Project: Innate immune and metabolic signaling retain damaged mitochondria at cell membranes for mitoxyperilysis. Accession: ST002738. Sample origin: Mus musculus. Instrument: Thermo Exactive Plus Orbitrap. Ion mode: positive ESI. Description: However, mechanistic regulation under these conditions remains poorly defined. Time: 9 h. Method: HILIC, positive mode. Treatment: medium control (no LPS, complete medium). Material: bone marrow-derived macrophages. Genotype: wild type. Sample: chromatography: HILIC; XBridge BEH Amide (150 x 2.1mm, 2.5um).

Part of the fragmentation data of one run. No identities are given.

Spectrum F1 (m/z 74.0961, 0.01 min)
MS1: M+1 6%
(74.096 100)

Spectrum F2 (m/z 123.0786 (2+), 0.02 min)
(82.053 100)
(123.079 5)

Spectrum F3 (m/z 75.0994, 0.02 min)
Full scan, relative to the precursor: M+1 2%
(75.100 100)

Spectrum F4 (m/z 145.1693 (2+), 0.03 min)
(58.065 53)
(62.929 4)
(72.081 6)
(100.112 100)
(121.966 27)
(145.170 18)

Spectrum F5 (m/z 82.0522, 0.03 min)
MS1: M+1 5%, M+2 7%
(54.034 20)
(55.038 77)
(82.053 100)

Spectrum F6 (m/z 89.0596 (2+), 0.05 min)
(53.149 3)
(58.029 5)
(68.186 3)
(71.068 30)
(72.044 19)
(72.081 21)
(73.122 4)
(76.350 3)
(84.116 4)
(85.384 4)
(89.060 100)
(92.992 4)
(94.211 3)
(96.638 4)

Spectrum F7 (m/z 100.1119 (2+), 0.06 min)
(55.055 10)
(58.065 94)
(72.068 13)
(72.081 14)
(83.024 4)
(100.112 100)

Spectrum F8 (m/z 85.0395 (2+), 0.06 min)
(58.065 1)
(68.050 1)
(85.040 100)

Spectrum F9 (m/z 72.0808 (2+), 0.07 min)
(55.042 1)
(55.055 10)
(57.058 4)
(72.081 100)

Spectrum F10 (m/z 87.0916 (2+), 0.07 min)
(59.061 3)
(70.065 38)
(87.092 100)

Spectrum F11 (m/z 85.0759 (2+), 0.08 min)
(68.050 16)
(85.076 100)

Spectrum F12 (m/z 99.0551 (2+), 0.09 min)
(55.038 3)
(56.050 10)
(57.045 22)
(57.058 6)
(58.029 41)
(58.053 8)
(58.065 5)
(71.060 3)
(72.044 23)
(81.070 5)
(82.042 3)
(82.048 15)
(82.065 6)
(99.055 100)

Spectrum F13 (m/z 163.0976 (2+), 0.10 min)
(54.034 100)
(55.055 6)
(57.070 16)
(81.045 81)
(82.053 6)
(89.060 17)
(101.096 4)
(122.071 65)
(123.079 5)
(140.082 4)
(163.098 35)

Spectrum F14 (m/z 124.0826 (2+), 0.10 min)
(73.818 16)
(82.052 22)
(83.056 26)
(83.060 100)

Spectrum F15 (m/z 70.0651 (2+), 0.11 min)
(53.039 1)
(55.042 4)
(68.050 4)
(70.065 100)

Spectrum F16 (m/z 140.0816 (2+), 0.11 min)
(57.045 6)
(58.029 100)
(72.081 6)
(81.021 15)
(98.071 49)
(99.055 48)
(122.071 28)
(140.082 47)

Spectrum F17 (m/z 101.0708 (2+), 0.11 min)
(55.055 3)
(57.070 10)
(59.061 100)
(60.045 8)
(101.071 9)

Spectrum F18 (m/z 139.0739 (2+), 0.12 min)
(57.021 13)
(68.997 11)
(70.065 26)
(81.070 11)
(96.081 21)
(97.076 86)
(98.048 82)
(98.096 100)
(110.084 9)
(111.092 85)
(122.096 18)
(124.099 10)
(139.074 18)

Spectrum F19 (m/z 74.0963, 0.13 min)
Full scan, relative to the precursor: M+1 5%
(74.096 100)

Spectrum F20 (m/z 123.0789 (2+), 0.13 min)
(82.053 100)
(123.079 6)

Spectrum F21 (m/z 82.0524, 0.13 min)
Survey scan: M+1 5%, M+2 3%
(54.034 26)
(55.038 18)
(82.053 100)

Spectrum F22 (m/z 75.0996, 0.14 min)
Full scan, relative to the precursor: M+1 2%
(75.100 100)

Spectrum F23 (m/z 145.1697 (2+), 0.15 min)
(58.065 53)
(62.929 4)
(72.081 5)
(100.112 100)
(121.966 35)
(145.170 19)

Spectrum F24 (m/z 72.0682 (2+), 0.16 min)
(54.034 6)
(55.042 25)
(55.055 100)
(57.058 34)

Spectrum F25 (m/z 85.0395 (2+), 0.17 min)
(68.050 1)
(85.040 100)

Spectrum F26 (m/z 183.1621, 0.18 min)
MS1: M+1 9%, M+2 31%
(74.096 100)

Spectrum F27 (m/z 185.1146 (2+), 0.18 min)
(70.065 7)
(72.081 40)
(74.096 100)
(98.097 9)
(112.100 5)
(114.091 29)
(141.139 46)
(142.123 8)
(168.138 7)
(185.115 55)

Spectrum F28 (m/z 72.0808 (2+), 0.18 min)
(55.055 10)
(57.058 3)
(72.081 100)

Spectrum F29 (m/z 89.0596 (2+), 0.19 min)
(51.153 3)
(55.054 5)
(59.726 3)
(71.069 29)
(71.316 3)
(72.044 17)
(72.081 22)
(89.060 100)
(95.473 3)
(96.593 4)

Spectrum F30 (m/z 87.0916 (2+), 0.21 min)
(59.061 2)
(70.065 36)
(87.092 100)

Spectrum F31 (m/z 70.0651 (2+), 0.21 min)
(53.039 1)
(55.042 4)
(68.050 6)
(70.065 100)

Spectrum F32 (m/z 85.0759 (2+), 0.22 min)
(58.065 10)
(68.050 21)
(85.076 100)

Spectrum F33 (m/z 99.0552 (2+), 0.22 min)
(54.034 4)
(55.037 5)
(56.050 10)
(57.045 19)
(57.058 4)
(58.029 38)
(58.053 7)
(58.065 4)
(71.060 4)
(72.044 29)
(81.070 4)
(82.048 23)
(82.065 7)
(99.055 100)

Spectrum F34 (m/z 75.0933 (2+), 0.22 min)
(75.100 100)

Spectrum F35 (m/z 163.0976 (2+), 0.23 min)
(54.034 100)
(55.055 12)
(57.070 40)
(81.045 75)
(83.086 3)
(89.060 37)
(101.096 8)
(107.070 6)
(122.071 65)
(140.082 8)
(163.098 35)

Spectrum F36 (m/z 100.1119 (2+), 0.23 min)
(55.055 10)
(58.065 89)
(72.068 8)
(72.081 14)
(100.112 100)

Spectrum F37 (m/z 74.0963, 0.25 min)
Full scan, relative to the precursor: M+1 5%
(74.096 100)

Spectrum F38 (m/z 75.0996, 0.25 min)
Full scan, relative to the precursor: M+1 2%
(75.100 100)

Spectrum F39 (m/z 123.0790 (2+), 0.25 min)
(82.053 100)
(123.079 6)

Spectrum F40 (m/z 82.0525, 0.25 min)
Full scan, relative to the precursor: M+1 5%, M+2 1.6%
(54.034 38)
(55.038 86)
(55.955 5)
(67.029 7)
(82.053 100)

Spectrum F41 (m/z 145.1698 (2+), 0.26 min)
(58.065 55)
(72.081 5)
(100.112 100)
(121.966 23)
(145.170 21)

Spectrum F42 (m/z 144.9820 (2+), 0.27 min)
(58.065 52)
(62.929 3)
(72.081 5)
(100.112 100)
(121.966 25)

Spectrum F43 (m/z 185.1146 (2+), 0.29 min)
(58.065 5)
(70.065 13)
(72.081 69)
(74.096 32)
(96.081 6)
(98.096 18)
(112.100 9)
(114.091 51)
(124.112 4)
(126.128 5)
(141.139 67)
(142.123 17)
(168.138 15)
(185.115 100)

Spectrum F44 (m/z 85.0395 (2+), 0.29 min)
(68.050 1)
(85.040 100)

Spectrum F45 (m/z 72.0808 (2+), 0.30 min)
(55.042 2)
(55.055 10)
(56.050 1)
(57.058 3)
(72.081 100)

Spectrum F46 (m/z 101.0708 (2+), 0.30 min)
(55.055 5)
(56.050 3)
(57.070 17)
(59.061 100)
(60.045 10)
(101.071 10)

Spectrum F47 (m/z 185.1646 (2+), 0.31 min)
(58.065 7)
(70.065 17)
(72.081 100)
(74.096 51)
(97.076 5)
(98.096 22)
(112.100 12)
(114.091 60)
(126.128 6)
(140.107 5)
(141.139 85)
(142.123 20)
(168.138 20)
(185.165 62)

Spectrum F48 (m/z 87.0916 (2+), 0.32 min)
(59.061 3)
(70.065 39)
(87.092 100)

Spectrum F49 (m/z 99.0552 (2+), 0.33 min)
(55.037 3)
(56.050 6)
(57.045 19)
(57.058 3)
(58.029 34)
(58.048 5)
(58.053 6)
(58.065 4)
(71.060 3)
(72.044 25)
(82.042 3)
(82.048 19)
(82.065 3)
(99.055 100)

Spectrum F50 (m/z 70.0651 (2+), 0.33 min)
(53.003 1)
(53.039 1)
(55.042 5)
(68.050 6)
(70.065 100)

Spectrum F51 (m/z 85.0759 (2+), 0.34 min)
(68.050 21)
(85.076 100)

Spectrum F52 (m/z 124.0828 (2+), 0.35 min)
(82.053 17)
(83.024 26)
(83.056 31)
(83.060 100)

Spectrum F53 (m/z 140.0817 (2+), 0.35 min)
(57.045 7)
(58.029 100)
(72.081 4)
(81.021 4)
(98.071 46)
(99.055 46)
(122.071 23)
(140.082 42)

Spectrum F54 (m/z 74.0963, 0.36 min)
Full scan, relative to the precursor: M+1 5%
(74.096 100)

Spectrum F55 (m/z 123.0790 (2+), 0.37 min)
(82.053 100)
(123.079 8)

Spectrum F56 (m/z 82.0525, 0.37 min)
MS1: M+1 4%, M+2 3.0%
(54.034 30)
(55.037 100)
(58.933 14)
(58.935 13)
(82.053 89)

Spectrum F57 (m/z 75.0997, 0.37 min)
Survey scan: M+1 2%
(75.100 100)

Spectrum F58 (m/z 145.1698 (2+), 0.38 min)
(58.065 51)
(72.081 5)
(100.112 100)
(121.966 25)
(145.170 19)

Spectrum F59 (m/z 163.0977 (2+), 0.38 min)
(54.034 100)
(55.055 6)
(57.070 13)
(81.045 73)
(89.060 13)
(101.096 4)
(122.071 67)
(123.079 4)
(136.087 4)
(140.082 6)
(163.098 34)

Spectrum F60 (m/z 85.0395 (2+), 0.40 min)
(85.040 100)
(85.076 2)

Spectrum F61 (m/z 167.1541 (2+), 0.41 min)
(122.096 13)
(124.112 6)
(125.082 85)
(125.107 5)
(167.154 100)

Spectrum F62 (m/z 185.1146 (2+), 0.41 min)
(58.065 7)
(70.065 15)
(72.081 93)
(74.096 45)
(86.096 6)
(96.081 7)
(97.076 5)
(98.096 25)
(112.099 10)
(114.091 70)
(141.139 88)
(142.123 23)
(168.138 22)
(185.115 100)

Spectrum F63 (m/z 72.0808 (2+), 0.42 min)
(54.034 1)
(55.042 5)
(55.055 9)
(56.050 1)
(57.058 3)
(72.081 100)

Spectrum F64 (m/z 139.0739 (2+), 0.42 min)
(57.021 10)
(68.997 10)
(70.065 26)
(84.081 14)
(96.081 22)
(97.076 81)
(98.047 67)
(98.096 100)
(110.084 11)
(111.092 97)
(122.096 21)
(124.100 14)
(139.075 15)

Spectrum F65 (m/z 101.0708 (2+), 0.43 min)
(55.055 8)
(57.070 22)
(59.061 100)
(60.045 11)
(101.071 10)

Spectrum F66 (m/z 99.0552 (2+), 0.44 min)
(54.034 2)
(55.038 3)
(56.050 6)
(57.045 20)
(57.058 7)
(58.029 39)
(58.053 6)
(58.065 4)
(71.060 3)
(72.044 29)
(81.070 4)
(82.048 21)
(82.065 4)
(99.055 100)

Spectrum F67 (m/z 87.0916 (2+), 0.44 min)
(59.061 3)
(70.065 38)
(87.092 100)

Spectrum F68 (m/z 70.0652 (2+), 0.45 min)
(53.039 1)
(55.042 4)
(68.050 5)
(70.065 100)

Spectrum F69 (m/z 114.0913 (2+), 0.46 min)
(55.055 4)
(58.065 14)
(70.065 14)
(71.069 7)
(72.081 77)
(74.047 4)
(86.060 27)
(86.096 7)
(96.081 5)
(97.084 11)
(114.091 100)

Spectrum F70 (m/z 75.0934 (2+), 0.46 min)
(75.055 1)
(75.100 100)

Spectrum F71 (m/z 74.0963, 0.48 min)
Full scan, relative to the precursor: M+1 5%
(74.096 100)

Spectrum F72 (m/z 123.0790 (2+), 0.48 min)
(82.053 100)
(123.079 5)

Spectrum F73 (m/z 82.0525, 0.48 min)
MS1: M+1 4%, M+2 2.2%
(54.034 54)
(55.038 87)
(67.029 27)
(69.045 5)
(82.053 100)

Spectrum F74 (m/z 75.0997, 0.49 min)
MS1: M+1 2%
(75.055 1)
(75.100 100)

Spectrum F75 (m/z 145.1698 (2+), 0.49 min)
(58.065 56)
(62.929 3)
(72.081 5)
(100.112 100)
(121.966 23)
(145.170 20)

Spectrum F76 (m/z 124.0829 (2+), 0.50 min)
(82.053 20)
(83.024 41)
(83.056 34)
(83.060 100)

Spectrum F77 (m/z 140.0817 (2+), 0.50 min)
(57.045 7)
(58.029 100)
(72.081 5)
(81.021 5)
(98.071 44)
(99.055 42)
(122.071 22)
(140.082 41)

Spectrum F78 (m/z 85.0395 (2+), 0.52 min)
(68.050 1)
(85.040 100)

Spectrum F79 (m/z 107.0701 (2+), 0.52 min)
(56.050 4)
(66.034 100)
(79.054 3)
(89.060 23)

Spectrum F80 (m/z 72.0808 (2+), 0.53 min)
(54.034 1)
(55.042 4)
(55.055 8)
(56.050 1)
(57.058 3)
(72.081 100)

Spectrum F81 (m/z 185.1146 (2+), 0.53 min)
(58.065 6)
(70.065 19)
(72.081 100)
(74.096 54)
(96.081 7)
(97.076 5)
(98.096 23)
(112.100 14)
(114.091 76)
(126.128 5)
(141.139 86)
(142.123 21)
(168.139 17)
(185.115 94)

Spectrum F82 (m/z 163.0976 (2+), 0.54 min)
(54.034 100)
(55.055 6)
(57.070 12)
(81.045 66)
(82.053 4)
(89.060 11)
(107.070 4)
(122.071 66)
(123.079 4)
(140.082 5)
(163.098 32)

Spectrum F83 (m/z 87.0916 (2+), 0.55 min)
(59.061 4)
(70.065 40)
(87.092 100)

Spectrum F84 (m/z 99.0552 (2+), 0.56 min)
(55.038 3)
(56.050 5)
(57.045 18)
(57.058 5)
(58.029 35)
(58.053 6)
(58.065 4)
(71.060 3)
(72.044 31)
(81.045 3)
(81.070 3)
(82.048 21)
(82.065 3)
(99.055 100)

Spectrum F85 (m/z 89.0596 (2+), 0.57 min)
(54.694 3)
(61.067 2)
(62.091 2)
(64.304 2)
(71.069 16)
(72.044 11)
(72.081 3)
(72.952 2)
(83.537 2)
(89.060 100)
(107.254 2)

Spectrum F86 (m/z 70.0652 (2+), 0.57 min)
(53.003 1)
(53.039 1)
(55.042 5)
(68.050 6)
(70.065 100)

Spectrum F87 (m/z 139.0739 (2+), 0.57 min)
(57.021 14)
(68.997 9)
(70.065 26)
(84.081 12)
(96.081 21)
(97.076 86)
(98.048 96)
(98.096 100)
(110.084 12)
(111.008 9)
(111.092 95)
(122.096 22)
(124.100 14)
(139.075 17)

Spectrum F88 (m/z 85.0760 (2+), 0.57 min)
(68.050 21)
(85.076 100)

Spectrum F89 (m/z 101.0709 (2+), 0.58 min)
(55.055 6)
(56.050 4)
(57.070 20)
(59.061 100)
(60.045 11)
(101.071 11)

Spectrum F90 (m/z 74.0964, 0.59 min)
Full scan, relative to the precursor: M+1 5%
(74.096 100)

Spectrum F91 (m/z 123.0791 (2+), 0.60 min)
(82.053 100)
(123.079 4)
